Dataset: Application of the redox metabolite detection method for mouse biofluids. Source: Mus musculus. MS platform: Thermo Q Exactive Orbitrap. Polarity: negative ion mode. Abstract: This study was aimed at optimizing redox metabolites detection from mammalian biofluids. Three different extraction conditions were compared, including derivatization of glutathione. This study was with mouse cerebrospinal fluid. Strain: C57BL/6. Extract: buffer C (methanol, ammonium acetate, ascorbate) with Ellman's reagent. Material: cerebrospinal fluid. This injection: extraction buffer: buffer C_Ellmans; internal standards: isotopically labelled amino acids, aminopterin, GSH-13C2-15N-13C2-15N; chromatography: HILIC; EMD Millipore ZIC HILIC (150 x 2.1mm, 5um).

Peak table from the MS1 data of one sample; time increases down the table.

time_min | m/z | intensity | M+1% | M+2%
6.80 | 231.013 | 1.3e5 | 24 | -
6.80 | 122.025 | 5.7e4 | - | -
6.80 | 92.022 | 5.5e4 | - | -
6.82 | 284.269 | 7.0e4 | - | -
6.82 | 345.059 | 6.9e4 | - | -
6.84 | 431.097 | 7.0e4 | - | -
6.85 | 242.029 | 9.1e5 | 17 | 7
6.85 | 260.993 | 7.3e5 | 11 | 10
6.85 | 350.976 | 6.3e5 | 18 | 8
6.85 | 228.998 | 3.8e5 | 14 | -
6.85 | 276.988 | 3.4e5 | - | -
6.85 | 321.986 | 3.2e5 | 14 | -
6.85 | 275.980 | 3.1e5 | - | -
6.85 | 273.977 | 3.0e5 | - | -
6.85 | 303.975 | 3.0e5 | - | -
6.85 | 362.994 | 2.6e5 | - | -
6.85 | 261.981 | 2.2e5 | - | -
6.85 | 520.965 | 2.0e5 | - | -
6.85 | 304.069 | 1.9e5 | 18 | -
6.85 | 365.976 | 1.8e5 | - | -
6.85 | 231.990 | 1.7e5 | - | -
6.85 | 231.983 | 1.6e5 | - | -
6.85 | 398.957 | 1.5e5 | - | -
6.85 | 177.093 | 1.5e5 | - | -
6.85 | 332.063 | 1.2e5 | - | -
6.85 | 154.963 | 1.2e5 | - | -
6.85 | 232.974 | 1.0e5 | - | -
6.85 | 381.971 | 9.4e4 | - | -
6.85 | 277.944 | 9.2e4 | - | -
6.85 | 661.124 | 6.8e4 | - | -
6.85 | 381.983 | 6.7e4 | - | -
6.85 | 152.036 | 6.4e4 | - | -
6.85 | 379.007 | 5.8e4 | - | -
6.85 | 222.982 | 5.1e4 | - | -
6.87 | 275.998 | 5.1e5 | - | -
6.87 | 289.030 | 6.9e5 | 15 | 6
6.87 | 330.048 | 2.3e5 | - | -
6.87 | 277.996 | 1.7e5 | - | -
6.87 | 228.013 | 1.5e5 | - | -
6.87 | 139.990 | 1.4e5 | - | -
6.87 | 410.961 | 1.2e5 | - | -
6.87 | 126.020 | 1.0e5 | - | -
6.87 | 245.040 | 9.2e4 | - | -
6.87 | 171.988 | 9.1e4 | - | -
6.87 | 525.048 | 9.0e4 | 30 | -
6.87 | 218.031 | 6.8e4 | - | -
6.87 | 301.012 | 6.5e4 | - | -
6.87 | 313.005 | 5.8e4 | - | -
6.87 | 300.037 | 5.7e4 | - | -
6.90 | 115.004 | 6.8e5 | - | -
6.90 | 512.016 | 7.2e4 | - | -
6.90 | 74.991 | 6.7e4 | - | -
6.90 | 206.032 | 6.2e4 | - | -
6.92 | 319.989 | 3.4e5 | - | -
6.94 | 531.948 | 1.7e5 | - | -
6.94 | 408.062 | 1.6e5 | - | -
6.95 | 812.930 | 1.0e6 | - | -
6.95 | 362.996 | 9.8e5 | 18 | -
6.95 | 227.006 | 9.8e5 | - | -
6.95 | 148.995 | 9.4e5 | - | -
6.95 | 98.744 | 9.4e5 | - | -
6.95 | 586.997 | 9.2e5 | 19 | -
6.95 | 242.983 | 8.9e5 | - | -
6.95 | 277.998 | 8.9e5 | 5 | -
6.95 | 275.015 | 8.0e5 | 7 | -
6.95 | 87.884 | 8.0e5 | - | -
6.95 | 154.986 | 7.3e5 | - | -
6.95 | 520.967 | 7.0e5 | 14 | -
6.95 | 193.009 | 6.7e5 | - | -
6.95 | 416.950 | 6.5e5 | 10 | -
6.95 | 398.960 | 6.1e5 | - | -
6.95 | 330.050 | 5.9e5 | - | -
6.95 | 124.995 | 5.1e5 | - | -
6.95 | 135.987 | 5.1e5 | - | -
6.95 | 172.025 | 4.4e5 | - | -
6.95 | 277.946 | 4.2e5 | - | -
6.95 | 381.985 | 4.1e5 | - | -
6.95 | 325.186 | 4.1e5 | - | -
6.95 | 390.040 | 4.0e5 | - | -
6.95 | 365.978 | 3.7e5 | - | -
6.95 | 408.050 | 3.7e5 | - | -
6.95 | 379.009 | 3.4e5 | - | -
6.95 | 106.996 | 3.2e5 | - | -
6.95 | 381.973 | 2.9e5 | - | -
6.95 | 332.065 | 2.8e5 | - | -
6.95 | 185.970 | 2.7e5 | - | -
6.95 | 181.993 | 2.6e5 | - | -
6.95 | 594.984 | 2.5e5 | - | -
6.95 | 410.962 | 2.5e5 | - | -
6.95 | 422.999 | 2.3e5 | - | -
6.95 | 661.126 | 2.1e5 | 23 | -
6.95 | 150.003 | 2.1e5 | - | -
6.95 | 408.984 | 2.0e5 | - | -
6.95 | 392.039 | 2.0e5 | - | -
6.95 | 108.005 | 2.0e5 | - | -
6.95 | 96.978 | 1.9e5 | - | -
6.95 | 237.126 | 1.7e5 | - | -
6.95 | 338.961 | 1.7e5 | - | -
6.95 | 222.984 | 1.7e5 | - | -
6.95 | 292.967 | 1.5e5 | - | -
